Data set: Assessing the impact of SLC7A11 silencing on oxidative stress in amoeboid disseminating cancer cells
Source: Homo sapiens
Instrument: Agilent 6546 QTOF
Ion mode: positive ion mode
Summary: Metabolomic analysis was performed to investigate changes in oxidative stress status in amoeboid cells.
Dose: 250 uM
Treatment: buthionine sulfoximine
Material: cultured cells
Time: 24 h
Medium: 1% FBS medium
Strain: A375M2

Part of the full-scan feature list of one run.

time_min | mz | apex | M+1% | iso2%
9.99 | 396.885 | 6.9e3 | - | -
9.99 | 619.412 | 6.7e3 | - | -
9.99 | 1026.603 | 6.3e3 | - | -
9.99 | 391.192 | 4.7e3 | - | -
9.99 | 437.265 | 4.5e3 | - | -
9.99 | 136.061 | 4.4e3 | - | -
9.99 | 590.801 | 4.2e3 | - | -
10.01 | 513.807 | 1.7e4 | 78 | -
10.01 | 374.216 | 1.5e4 | 25 | -
10.01 | 374.906 | 9.5e3 | - | -
10.01 | 759.395 | 6.7e3 | 34 | -
10.01 | 585.305 | 6.0e3 | - | -
10.01 | 156.080 | 5.9e3 | - | -
10.01 | 104.950 | 5.2e3 | - | -
10.01 | 230.889 | 5.0e3 | - | -
10.01 | 427.262 | 4.1e3 | - | -
10.02 | 296.915 | 4.7e3 | - | -
10.02 | 641.392 | 4.5e3 | - | -
10.04 | 116.941 | 2.0e4 | - | -
10.04 | 495.239 | 2.0e4 | 36 | 12
10.04 | 521.254 | 1.3e4 | 41 | -
10.04 | 302.891 | 9.8e3 | - | -
10.04 | 109.943 | 8.7e3 | - | -
10.04 | 200.937 | 4.7e3 | - | -
10.04 | 1027.611 | 4.1e3 | 51 | -
10.06 | 195.112 | 5.7e3 | - | -
10.07 | 541.259 | 2.2e4 | 29 | -
10.07 | 503.303 | 1.7e4 | 35 | -
10.07 | 106.086 | 1.6e4 | - | -
10.07 | 653.333 | 1.1e4 | 31 | -
10.07 | 593.274 | 9.9e3 | - | -
10.07 | 248.221 | 7.9e3 | - | -
10.07 | 803.411 | 5.6e3 | 62 | -
10.09 | 303.140 | 1.2e4 | - | -
10.09 | 491.793 | 5.9e3 | 49 | -
10.11 | 703.410 | 8.0e3 | - | -
10.11 | 558.184 | 6.3e3 | - | -
10.12 | 757.408 | 2.1e4 | 39 | -
10.12 | 216.122 | 1.1e4 | - | -
10.12 | 171.098 | 1.0e4 | - | -
